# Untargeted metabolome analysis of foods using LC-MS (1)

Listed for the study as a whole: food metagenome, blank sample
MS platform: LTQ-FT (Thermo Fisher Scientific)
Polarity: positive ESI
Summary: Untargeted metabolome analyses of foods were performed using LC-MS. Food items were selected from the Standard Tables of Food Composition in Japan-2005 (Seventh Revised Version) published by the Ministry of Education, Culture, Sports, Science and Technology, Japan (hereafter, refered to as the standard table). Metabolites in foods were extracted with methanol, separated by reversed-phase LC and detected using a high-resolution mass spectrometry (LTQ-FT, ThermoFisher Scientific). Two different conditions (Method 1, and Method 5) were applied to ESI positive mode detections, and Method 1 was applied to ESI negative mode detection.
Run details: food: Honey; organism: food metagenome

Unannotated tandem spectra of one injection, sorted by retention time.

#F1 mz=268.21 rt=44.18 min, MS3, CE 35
strong (>30%): 212.104
medium (5-30%): 134.387 119.777

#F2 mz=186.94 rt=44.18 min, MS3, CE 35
strong (>30%): 169.085
medium (5-30%): 156.477 151.115
weak (<5%): 157.334

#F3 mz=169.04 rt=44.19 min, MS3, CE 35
strong (>30%): 150.989 133.077 85.021
medium (5-30%): 127.219 110.984 99.416 72.802 66.880

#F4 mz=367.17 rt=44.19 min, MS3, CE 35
strong (>30%): 349.259 223.225
medium (5-30%): 349.985 337.049 319.134 277.040 275.147
weak (<5%): 301.025 224.344 192.427

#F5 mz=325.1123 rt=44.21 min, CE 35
strong (>30%): 288.875 269.316
medium (5-30%): 307.108 270.985 265.117 259.057 252.725 147.052
weak (<5%): 194.135 126.851

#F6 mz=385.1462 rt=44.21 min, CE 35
strong (>30%): 367.211 325.232 295.057 223.061
medium (5-30%): 368.022 348.966 224.148
weak (<5%): 361.985 307.185

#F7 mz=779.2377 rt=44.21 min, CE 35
strong (>30%): 617.113 417.012
medium (5-30%): 761.358 719.151 689.165 599.188 399.090 381.207 357.081 326.953 315.235 297.053 254.746
weak (<5%): 760.434 743.216 557.089 350.885 339.067

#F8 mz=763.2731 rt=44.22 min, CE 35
strong (>30%): 601.238 401.127
medium (5-30%): 703.150 700.163 673.321 643.161 541.200 511.306 341.216 298.876
weak (<5%): 740.511 281.242

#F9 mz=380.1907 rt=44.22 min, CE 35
strong (>30%): 346.178
medium (5-30%): 363.959 310.179 291.258
weak (<5%): 362.875 345.097 328.180

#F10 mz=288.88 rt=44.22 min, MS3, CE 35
strong (>30%): 253.130 229.342 211.346

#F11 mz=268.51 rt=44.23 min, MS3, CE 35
strong (>30%): 253.334 213.178 212.032

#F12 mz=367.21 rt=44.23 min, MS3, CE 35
strong (>30%): 349.153 223.078
medium (5-30%): 337.277 306.856
weak (<5%): 268.427 265.123 251.008

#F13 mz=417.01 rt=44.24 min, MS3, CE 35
strong (>30%): 399.280 369.108 357.010 327.113 264.094
medium (5-30%): 387.268 381.245 345.088 328.956 314.924
weak (<5%): 255.027 139.656

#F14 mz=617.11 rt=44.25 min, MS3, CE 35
strong (>30%): 557.162 417.237 398.931 357.272 297.245
medium (5-30%): 599.327 455.219 434.608 345.000
weak (<5%): 598.713

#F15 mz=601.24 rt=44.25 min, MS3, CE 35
strong (>30%): 401.126
medium (5-30%): 541.222 511.161 481.190 439.129 341.121 298.914

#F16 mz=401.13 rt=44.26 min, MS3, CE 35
strong (>30%): 311.166 299.013
medium (5-30%): 341.354 281.172 238.915

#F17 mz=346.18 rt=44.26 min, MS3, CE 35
strong (>30%): 328.192 292.021 202.006 183.913 182.970 165.983
medium (5-30%): 327.390 309.970 264.336 246.354 218.184 165.021 137.999 128.095 109.812

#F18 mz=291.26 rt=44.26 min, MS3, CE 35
strong (>30%): 282.145
medium (5-30%): 272.922 210.055 201.092
weak (<5%): 246.089

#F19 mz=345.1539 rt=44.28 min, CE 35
strong (>30%): 327.218 291.017 201.011 183.082
medium (5-30%): 309.121 165.068 126.962
weak (<5%): 273.087 245.307 136.995

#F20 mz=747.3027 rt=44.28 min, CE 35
strong (>30%): 585.284 385.191
medium (5-30%): 729.690 719.231 687.418 633.500 626.672 567.021 525.367 485.125 414.970
weak (<5%): 555.313

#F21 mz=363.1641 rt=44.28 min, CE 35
strong (>30%): 345.264 309.246
medium (5-30%): 334.413 327.274 318.291 317.298 301.283 282.214 273.067 265.172 257.944 249.242 218.142 190.192
weak (<5%): 328.281 319.044 299.375 296.155 281.049 250.118 246.819 243.082 165.070 147.895

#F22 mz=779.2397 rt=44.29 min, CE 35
strong (>30%): 617.005 417.077
medium (5-30%): 761.244 718.659 688.899 659.066 599.210 399.143 356.956 326.957 314.860 297.019 254.899
weak (<5%): 617.674 381.160

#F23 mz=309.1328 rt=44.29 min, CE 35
strong (>30%): 291.107
medium (5-30%): 245.133 215.138 183.072 165.062
weak (<5%): 263.256 217.191 163.052 160.979

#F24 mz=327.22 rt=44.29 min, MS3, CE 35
strong (>30%): 309.111 182.954 165.063
medium (5-30%): 291.180 281.090 137.043 109.062
weak (<5%): 267.119 249.243 225.043 221.071 119.097

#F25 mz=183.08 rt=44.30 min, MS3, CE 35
strong (>30%): 165.017
medium (5-30%): 136.837 118.971
weak (<5%): 146.761

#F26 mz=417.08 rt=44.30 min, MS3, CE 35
strong (>30%): 399.115 357.116 327.010 315.047
medium (5-30%): 345.150 339.299 297.142 272.772 255.007 100.276
weak (<5%): 382.404

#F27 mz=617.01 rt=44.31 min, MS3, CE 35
strong (>30%): 417.104
medium (5-30%): 599.252 399.172 356.933 327.158 313.551
weak (<5%): 297.074

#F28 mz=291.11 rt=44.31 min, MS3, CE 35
strong (>30%): 273.250 263.030 245.175
medium (5-30%): 255.149 231.061 229.112 227.115 216.575 215.230 193.146 191.142 134.911 108.852
weak (<5%): 249.495 233.088 217.262 187.140 165.142 119.139

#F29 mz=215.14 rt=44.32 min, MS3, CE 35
strong (>30%): 200.175 197.197 187.084 159.177 147.196 122.920
medium (5-30%): 173.056

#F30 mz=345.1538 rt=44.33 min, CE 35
strong (>30%): 327.111 291.152 200.972 182.928
medium (5-30%): 309.136 245.099 165.030 126.985
weak (<5%): 278.892 278.203 263.188 137.025

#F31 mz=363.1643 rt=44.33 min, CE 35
strong (>30%): 345.122
medium (5-30%): 346.237 336.236 327.275 318.310 309.244 299.219 231.248 215.053 214.043 183.015
weak (<5%): 330.925 314.151 294.077

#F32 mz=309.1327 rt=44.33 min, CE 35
strong (>30%): 291.011
medium (5-30%): 217.006 215.119 183.017 165.100 163.020 160.997
weak (<5%): 263.159 245.181 149.068

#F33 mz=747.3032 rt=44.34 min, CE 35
strong (>30%): 687.052 585.339 385.237
medium (5-30%): 729.376 711.443 703.490 609.220 583.358 534.533 453.172 325.121 294.891
weak (<5%): 567.415 498.475 220.757

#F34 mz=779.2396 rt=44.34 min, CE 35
strong (>30%): 719.129 617.045 417.104
medium (5-30%): 761.247 557.089 399.252 357.073 327.046 297.185
weak (<5%): 701.181 659.111 640.981 599.278 254.851

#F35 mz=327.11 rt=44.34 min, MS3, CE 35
strong (>30%): 309.241 182.979 165.029
medium (5-30%): 290.968 278.940 249.152 201.022 155.014 136.891 126.891 109.063
weak (<5%): 291.616 280.926 243.351 225.132

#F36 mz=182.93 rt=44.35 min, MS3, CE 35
strong (>30%): 165.009
medium (5-30%): 146.951 137.097 119.035

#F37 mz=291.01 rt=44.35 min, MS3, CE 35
strong (>30%): 273.229 263.167 245.023
medium (5-30%): 255.107 233.157 231.064 227.177 215.091 207.193 199.213 191.054 175.116 135.030 109.011
weak (<5%): 217.144 184.957 180.984 165.204 162.999 161.268 148.997 147.127 111.234

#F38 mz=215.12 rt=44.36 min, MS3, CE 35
strong (>30%): 187.044 146.992 84.633
medium (5-30%): 200.102 197.420 179.290 168.906 161.115 159.168 148.997 145.118 123.217

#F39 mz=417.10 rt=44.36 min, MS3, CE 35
strong (>30%): 399.190 381.072 357.004 327.072
medium (5-30%): 345.024 297.329 265.111 255.033
weak (<5%): 351.132 311.084

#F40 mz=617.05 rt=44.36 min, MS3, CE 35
strong (>30%): 417.179 399.015 357.054
medium (5-30%): 599.275 581.476 551.264 327.107 296.973
weak (<5%): 455.207 428.384 415.748

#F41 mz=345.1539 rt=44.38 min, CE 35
strong (>30%): 327.081 309.162 291.109 200.932 182.988
medium (5-30%): 164.973 127.091
weak (<5%): 227.215

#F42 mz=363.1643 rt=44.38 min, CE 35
strong (>30%): 345.091 309.062
medium (5-30%): 301.161 202.883 200.890
weak (<5%): 336.088 317.297 275.140

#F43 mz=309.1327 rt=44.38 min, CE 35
strong (>30%): 291.034
medium (5-30%): 245.198 217.188 215.098 182.985 165.021 163.030 149.101
weak (<5%): 136.997 134.977

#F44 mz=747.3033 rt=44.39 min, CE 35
strong (>30%): 729.426 687.318 585.231 514.720 423.383 325.151 282.695
medium (5-30%): 705.879 705.016 693.467 657.132 626.972 542.080 385.181

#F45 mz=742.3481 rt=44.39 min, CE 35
strong (>30%): 729.827 724.356 706.209 696.473 616.537
medium (5-30%): 678.246 605.262 580.202 561.393 385.264

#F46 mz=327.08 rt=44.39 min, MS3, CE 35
strong (>30%): 309.193 183.031 164.967
medium (5-30%): 278.638 262.974 245.148 227.203 155.051 139.181 136.983 109.092
weak (<5%): 248.885 225.066 118.933

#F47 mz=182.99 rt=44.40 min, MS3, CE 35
strong (>30%): 164.974
medium (5-30%): 136.912
weak (<5%): 146.882

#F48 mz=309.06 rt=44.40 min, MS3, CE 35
strong (>30%): 290.994 257.414 245.147 237.157 217.003 207.353 165.446
medium (5-30%): 249.154 215.173 187.019 132.749

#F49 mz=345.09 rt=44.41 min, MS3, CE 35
strong (>30%): 235.090 102.581
medium (5-30%): 309.453 299.459

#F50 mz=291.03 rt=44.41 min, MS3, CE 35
strong (>30%): 273.195 263.147 255.209 245.082
medium (5-30%): 246.301 245.693 233.213 229.081 227.043 217.165 215.070 213.273 207.196 177.063 164.954 163.197 134.930 108.939
weak (<5%): 249.121 237.165 231.306 225.235 188.887 179.275 157.106 147.124 126.896 118.887

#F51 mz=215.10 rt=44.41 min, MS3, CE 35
strong (>30%): 197.233 187.207 173.096
medium (5-30%): 200.280 169.259 161.321 159.182 146.969 122.949
weak (<5%): 178.967 159.975 149.189 145.105
